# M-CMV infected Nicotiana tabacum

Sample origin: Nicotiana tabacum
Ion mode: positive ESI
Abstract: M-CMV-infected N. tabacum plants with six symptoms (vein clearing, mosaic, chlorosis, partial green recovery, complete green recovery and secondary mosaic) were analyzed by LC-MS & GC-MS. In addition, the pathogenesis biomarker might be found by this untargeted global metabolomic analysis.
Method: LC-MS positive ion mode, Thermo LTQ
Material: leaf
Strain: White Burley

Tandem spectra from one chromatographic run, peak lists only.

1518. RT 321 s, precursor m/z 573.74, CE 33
{"ms2": [[277.14, 8], [293.29, 48], [294.25, 100], [295.24, 17], [301.32, 24], [302.28, 20], [306.44, 12], [383.54, 13], [419.12, 12], [437.41, 13], [504.26, 8], [505.32, 12], [527.60, 9], [528.60, 10], [540.59, 11], [541.51, 20], [542.52, 12], [543.46, 8], [554.52, 28], [555.14, 14], [555.79, 16], [556.74, 13]]}

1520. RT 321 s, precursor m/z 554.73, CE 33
{"ms2": [[244.30, 2], [270.35, 94], [271.40, 11], [272.45, 1], [283.34, 39], [284.44, 6], [288.43, 3], [298.42, 59], [299.37, 10], [311.46, 100], [312.39, 17], [316.39, 2], [461.49, 2]]}

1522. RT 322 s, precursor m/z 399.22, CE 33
{"ms2": [[143.04, 1], [199.14, 30], [225.07, 2], [299.27, 100], [300.39, 2]]}

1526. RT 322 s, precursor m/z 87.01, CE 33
{"ms2": [[86.06, 10], [86.96, 100]]}

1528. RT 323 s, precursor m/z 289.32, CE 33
{"ms2": [[108.89, 2], [123.19, 2], [132.98, 4], [135.04, 3], [147.22, 2], [149.12, 2], [160.96, 3], [163.16, 2], [175.06, 2], [177.20, 2], [187.23, 2], [189.11, 2], [191.13, 3], [201.14, 4], [203.15, 2], [205.22, 2], [215.11, 5], [229.20, 3], [231.31, 19], [245.32, 7], [271.22, 100], [272.30, 2]]}

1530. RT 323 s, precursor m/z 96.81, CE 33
{"ms2": [[94.94, 3], [96.99, 100]]}

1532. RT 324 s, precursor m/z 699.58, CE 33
{"ms2": [[347.14, 2], [365.30, 5], [421.34, 4], [537.37, 100], [538.45, 28]]}

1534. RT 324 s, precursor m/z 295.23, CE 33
{"ms2": [[277.17, 100]]}

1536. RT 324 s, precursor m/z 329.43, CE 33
{"ms2": [[213.11, 3], [217.17, 3], [268.88, 2], [273.15, 8], [311.33, 100], [312.42, 15]]}

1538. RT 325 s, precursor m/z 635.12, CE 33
{"ms2": [[329.37, 100], [339.38, 1], [618.54, 2]]}

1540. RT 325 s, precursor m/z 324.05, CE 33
{"ms2": [[99.97, 18], [113.13, 7], [207.10, 5], [221.21, 10], [232.34, 6], [235.37, 5], [239.33, 6], [244.24, 7], [250.21, 6], [257.51, 5], [262.30, 8], [277.23, 6], [278.28, 8], [280.42, 9], [286.37, 6], [287.37, 22], [288.41, 16], [291.23, 12], [295.12, 5], [305.31, 25], [306.31, 100], [307.36, 6]]}

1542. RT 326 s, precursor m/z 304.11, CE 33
{"ms2": [[111.01, 2], [199.04, 20], [271.43, 3], [286.85, 100]]}

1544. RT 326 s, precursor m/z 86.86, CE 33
{"ms2": [[86.07, 7], [86.87, 100]]}

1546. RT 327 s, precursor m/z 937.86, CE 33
{"ms2": [[347.30, 2], [405.22, 3], [497.40, 4], [498.53, 1], [519.44, 5], [520.53, 2], [659.61, 57], [660.69, 14], [681.48, 100], [682.58, 28], [775.73, 10], [776.69, 4]]}

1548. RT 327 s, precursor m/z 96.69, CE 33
{"ms2": [[95.87, 100], [96.83, 14]]}

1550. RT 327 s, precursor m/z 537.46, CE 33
{"ms2": [[185.11, 12], [203.00, 50], [259.17, 55], [280.93, 47], [282.21, 7], [283.19, 12], [298.12, 3], [299.14, 19], [300.08, 11], [375.41, 47], [376.44, 6], [429.43, 3], [481.41, 4], [501.62, 4], [503.09, 28], [504.13, 19], [505.28, 16], [518.96, 100], [519.98, 35], [521.08, 6], [522.78, 3], [523.61, 4]]}

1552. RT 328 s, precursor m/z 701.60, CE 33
{"ms2": [[347.24, 2], [365.27, 5], [421.24, 3], [429.46, 2], [539.43, 100], [540.51, 29], [683.48, 48], [684.45, 9]]}

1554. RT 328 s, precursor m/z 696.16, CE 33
{"ms2": [[245.39, 8], [263.32, 11], [337.42, 22], [355.26, 43], [494.45, 5], [499.44, 70], [516.41, 24], [517.19, 17], [519.50, 16], [520.50, 9], [521.43, 5], [596.64, 11], [597.59, 5], [627.47, 5], [632.52, 5], [650.55, 5], [661.36, 42], [663.60, 100], [664.64, 28], [676.78, 6], [678.56, 18], [679.20, 20]]}

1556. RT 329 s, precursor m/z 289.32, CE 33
{"ms2": [[123.02, 3], [132.92, 5], [135.04, 6], [147.21, 3], [149.15, 3], [161.05, 5], [163.06, 3], [165.06, 4], [175.13, 3], [177.18, 2], [179.30, 3], [187.02, 3], [189.14, 3], [201.18, 5], [203.30, 3], [205.22, 3], [215.24, 8], [229.21, 4], [231.19, 23], [233.33, 5], [245.26, 9], [271.29, 100]]}

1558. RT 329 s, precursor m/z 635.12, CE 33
{"ms2": [[329.33, 100]]}

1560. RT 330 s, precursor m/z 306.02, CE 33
{"ms2": [[110.96, 2], [119.01, 2], [123.04, 3], [133.03, 2], [147.11, 3], [149.12, 3], [161.13, 2], [165.16, 2], [177.14, 2], [179.03, 7], [201.28, 3], [203.17, 2], [205.11, 8], [215.12, 19], [229.29, 3], [231.25, 7], [233.19, 22], [261.25, 3], [271.17, 54], [287.48, 3], [288.48, 14], [289.34, 100]]}

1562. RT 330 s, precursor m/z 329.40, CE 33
{"ms2": [[135.10, 2], [138.00, 3], [199.23, 1], [200.95, 3], [207.32, 2], [209.09, 1], [227.36, 2], [241.00, 1], [251.08, 3], [253.10, 5], [255.65, 3], [269.08, 5], [269.92, 3], [271.18, 3], [277.30, 1], [282.48, 34], [283.38, 13], [293.33, 5], [296.85, 4], [310.65, 36], [311.49, 100], [312.43, 23]]}

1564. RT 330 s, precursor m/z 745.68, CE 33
{"ms2": [[249.20, 4], [467.36, 31], [468.35, 5], [519.49, 100], [520.54, 23], [583.60, 2]]}

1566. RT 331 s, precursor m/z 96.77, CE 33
{"ms2": [[95.90, 100], [96.84, 13]]}

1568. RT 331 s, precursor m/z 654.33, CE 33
{"ms2": [[637.43, 100]]}

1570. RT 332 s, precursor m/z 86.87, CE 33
{"ms2": [[68.89, 1], [86.79, 100]]}

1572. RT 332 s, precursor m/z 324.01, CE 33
{"ms2": [[99.93, 31], [220.06, 11], [221.19, 12], [239.41, 9], [244.16, 8], [258.35, 11], [259.34, 7], [261.53, 8], [262.27, 7], [277.18, 64], [280.41, 13], [286.33, 17], [287.30, 22], [288.41, 29], [291.18, 64], [292.21, 14], [304.68, 32], [305.42, 83], [306.39, 100], [307.23, 8], [308.72, 23], [310.29, 15]]}

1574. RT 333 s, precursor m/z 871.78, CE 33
{"ms2": [[533.53, 57], [534.50, 18], [561.57, 2], [592.70, 25], [593.57, 100], [594.49, 32]]}

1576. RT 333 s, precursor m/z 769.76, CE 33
{"ms2": [[491.43, 100], [492.48, 23], [519.58, 40], [520.56, 10]]}

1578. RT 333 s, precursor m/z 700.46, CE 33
{"ms2": [[250.53, 2], [269.15, 4], [297.06, 2], [325.22, 3], [357.38, 57], [358.54, 10], [375.17, 7], [385.51, 2], [411.47, 4], [429.34, 100], [430.40, 21], [447.50, 2], [502.34, 5], [518.74, 3], [519.55, 2], [602.64, 5], [664.51, 7], [667.74, 3], [668.80, 2], [681.47, 29], [682.46, 14], [683.45, 54]]}

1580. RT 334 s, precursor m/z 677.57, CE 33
{"ms2": [[347.33, 2], [515.55, 100], [516.51, 25]]}

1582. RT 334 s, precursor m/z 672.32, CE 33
{"ms2": [[303.31, 3], [313.32, 43], [331.10, 100], [475.39, 4], [491.14, 3], [491.93, 6], [492.89, 38], [637.42, 11], [638.73, 1], [639.62, 4], [640.55, 3], [641.47, 2], [652.81, 2], [653.70, 4], [654.83, 2]]}

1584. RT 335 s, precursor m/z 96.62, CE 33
{"ms2": [[95.88, 100], [96.90, 23]]}

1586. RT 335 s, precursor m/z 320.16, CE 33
{"ms2": [[285.24, 1], [303.18, 100]]}

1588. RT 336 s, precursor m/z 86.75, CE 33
{"ms2": [[85.96, 7], [86.91, 100]]}

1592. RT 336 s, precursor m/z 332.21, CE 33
{"ms2": [[229.31, 5], [245.03, 7], [257.14, 7], [259.28, 13], [260.76, 5], [263.18, 8], [271.17, 10], [273.20, 8], [275.23, 7], [277.30, 16], [281.25, 7], [285.22, 15], [288.26, 7], [290.17, 10], [299.26, 16], [300.11, 17], [301.32, 13], [303.21, 7], [313.36, 100], [314.32, 15], [315.17, 32], [317.94, 20]]}

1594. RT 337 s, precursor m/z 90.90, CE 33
{"ms2": [[90.82, 100]]}

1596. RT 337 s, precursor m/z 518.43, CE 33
{"ms2": [[459.47, 100], [460.49, 17]]}

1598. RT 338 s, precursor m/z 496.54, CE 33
{"ms2": [[184.18, 33], [185.20, 1], [259.23, 4], [478.44, 100], [479.45, 17]]}

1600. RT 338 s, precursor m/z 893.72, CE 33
{"ms2": [[539.42, 100], [540.43, 28], [570.41, 1], [614.46, 3], [615.38, 8], [616.29, 2]]}

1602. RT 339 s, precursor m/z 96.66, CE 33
{"ms2": [[95.88, 100], [97.01, 15]]}

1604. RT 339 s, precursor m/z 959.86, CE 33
{"ms2": [[347.22, 1], [405.14, 2], [519.54, 8], [520.48, 2], [681.54, 100], [682.52, 29], [797.76, 6], [798.88, 3]]}

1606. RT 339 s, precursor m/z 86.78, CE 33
{"ms2": [[55.02, 1], [68.93, 1], [86.81, 100]]}

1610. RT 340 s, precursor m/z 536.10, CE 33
{"ms2": [[221.20, 2], [281.11, 90], [297.03, 3], [298.75, 38], [341.10, 2], [415.08, 3], [461.48, 1], [462.50, 5], [463.54, 3], [477.53, 1], [478.50, 1], [503.01, 71], [519.04, 100]]}

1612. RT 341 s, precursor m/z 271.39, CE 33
{"ms2": [[108.97, 10], [119.07, 16], [121.09, 12], [123.06, 10], [133.04, 14], [135.09, 13], [145.04, 12], [147.02, 34], [149.05, 18], [159.10, 30], [161.19, 28], [163.11, 19], [173.09, 55], [175.10, 24], [177.18, 12], [187.06, 33], [189.15, 32], [201.17, 64], [215.30, 100], [228.40, 11], [229.22, 30], [243.24, 10]]}

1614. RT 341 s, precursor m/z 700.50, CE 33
{"ms2": [[269.14, 5], [315.30, 2], [339.49, 3], [357.30, 51], [358.26, 13], [374.39, 2], [375.30, 5], [385.22, 6], [411.48, 6], [421.29, 3], [429.34, 100], [430.41, 25], [451.34, 17], [491.50, 45], [564.32, 2], [623.50, 2], [667.54, 2], [669.55, 25], [681.01, 5], [681.63, 24], [682.92, 12], [683.61, 52]]}

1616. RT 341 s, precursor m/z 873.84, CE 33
{"ms2": [[533.52, 42], [534.52, 18], [535.55, 4], [561.52, 2], [592.61, 16], [593.50, 100], [594.49, 39], [595.49, 8], [596.58, 1]]}

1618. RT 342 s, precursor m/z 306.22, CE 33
{"ms2": [[122.99, 7], [133.07, 4], [159.05, 5], [163.16, 2], [173.17, 2], [175.18, 2], [179.21, 12], [181.22, 3], [195.17, 2], [201.26, 3], [203.18, 2], [205.22, 6], [215.04, 32], [229.17, 3], [231.33, 10], [233.19, 42], [261.14, 4], [271.27, 29], [273.24, 3], [287.30, 3], [288.08, 9], [289.24, 100]]}

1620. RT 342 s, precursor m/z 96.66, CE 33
{"ms2": [[68.97, 1], [96.96, 100]]}

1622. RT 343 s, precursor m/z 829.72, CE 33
{"ms2": [[333.46, 7], [439.34, 2], [453.53, 4], [454.55, 1], [497.39, 1], [519.51, 100], [520.43, 23], [535.49, 2], [549.53, 1], [551.40, 70], [552.46, 16], [571.52, 1], [649.57, 1], [667.64, 2], [691.61, 3], [692.66, 1], [717.57, 3], [731.71, 6], [732.73, 2], [771.59, 3]]}

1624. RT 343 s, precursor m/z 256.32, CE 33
{"ms2": [[80.81, 5], [82.91, 6], [84.90, 5], [87.96, 92], [92.93, 5], [94.97, 7], [97.12, 6], [100.03, 8], [101.97, 100], [107.11, 5], [109.00, 5], [110.84, 6], [115.96, 50], [121.01, 6], [130.03, 25], [135.00, 5], [144.06, 21], [158.09, 21], [172.19, 21], [186.16, 21], [200.15, 15], [214.24, 11]]}

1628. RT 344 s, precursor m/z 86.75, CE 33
{"ms2": [[86.09, 8], [86.94, 100]]}

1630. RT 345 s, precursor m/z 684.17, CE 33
{"ms2": [[221.04, 4], [251.08, 2], [266.98, 4], [268.94, 3], [281.15, 2], [285.10, 2], [295.14, 1], [325.23, 11], [341.08, 48], [355.30, 19], [358.61, 22], [371.12, 1], [413.24, 1], [429.19, 100], [445.23, 2], [488.95, 1], [664.77, 5], [665.78, 3]]}

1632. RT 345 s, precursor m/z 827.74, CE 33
{"ms2": [[331.31, 3], [519.44, 100], [520.41, 24], [549.38, 64], [550.44, 13], [552.63, 1], [569.76, 1], [571.44, 3], [646.50, 2], [647.61, 1], [664.59, 2], [665.72, 3], [808.76, 7], [809.64, 2]]}

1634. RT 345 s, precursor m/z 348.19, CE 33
{"ms2": [[313.51, 2], [331.18, 100]]}

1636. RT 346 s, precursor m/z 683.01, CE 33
{"ms2": [[343.21, 9], [347.35, 17], [349.44, 27], [369.38, 29], [370.48, 11], [371.47, 19], [403.30, 19], [405.37, 10], [413.41, 34], [425.43, 37], [426.33, 9], [497.38, 14], [511.74, 11], [519.51, 20], [521.45, 10], [637.69, 14], [646.58, 21], [649.55, 12], [651.81, 9], [664.00, 18], [664.87, 100], [665.75, 62]]}

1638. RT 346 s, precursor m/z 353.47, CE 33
{"ms2": [[261.25, 71], [297.00, 9], [335.65, 100], [336.68, 40]]}

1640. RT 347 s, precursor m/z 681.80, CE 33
{"ms2": [[335.61, 19], [347.20, 18], [357.55, 27], [361.60, 21], [367.41, 46], [368.48, 81], [369.46, 87], [370.49, 22], [423.28, 100], [424.49, 77], [425.49, 93], [426.46, 32], [456.33, 20], [502.42, 26], [515.59, 26], [519.60, 51], [557.57, 16], [593.68, 14], [607.59, 21], [649.11, 18], [662.83, 16], [664.80, 37]]}

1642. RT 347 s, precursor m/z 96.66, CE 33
{"ms2": [[95.97, 100], [96.97, 11]]}

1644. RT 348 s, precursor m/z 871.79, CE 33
{"ms2": [[533.54, 45], [534.48, 13], [561.49, 2], [591.88, 1], [592.69, 17], [593.62, 100], [594.57, 23]]}

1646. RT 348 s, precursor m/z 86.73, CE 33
{"ms2": [[86.02, 9], [86.94, 100]]}

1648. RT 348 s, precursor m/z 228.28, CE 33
{"ms2": [[90.78, 2], [94.99, 3], [96.76, 4], [108.98, 4], [111.02, 2], [115.05, 1], [119.08, 2], [126.92, 2], [129.00, 3], [132.96, 2], [135.03, 2], [147.20, 3], [151.18, 4], [158.88, 25], [175.11, 60], [176.27, 4], [193.02, 100], [194.12, 7], [209.34, 3], [210.32, 49], [211.17, 71], [212.27, 3]]}

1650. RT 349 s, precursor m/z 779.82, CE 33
{"ms2": [[313.45, 1], [497.53, 100], [498.45, 19], [523.52, 58], [524.55, 15], [595.63, 1], [719.61, 7], [720.63, 3]]}
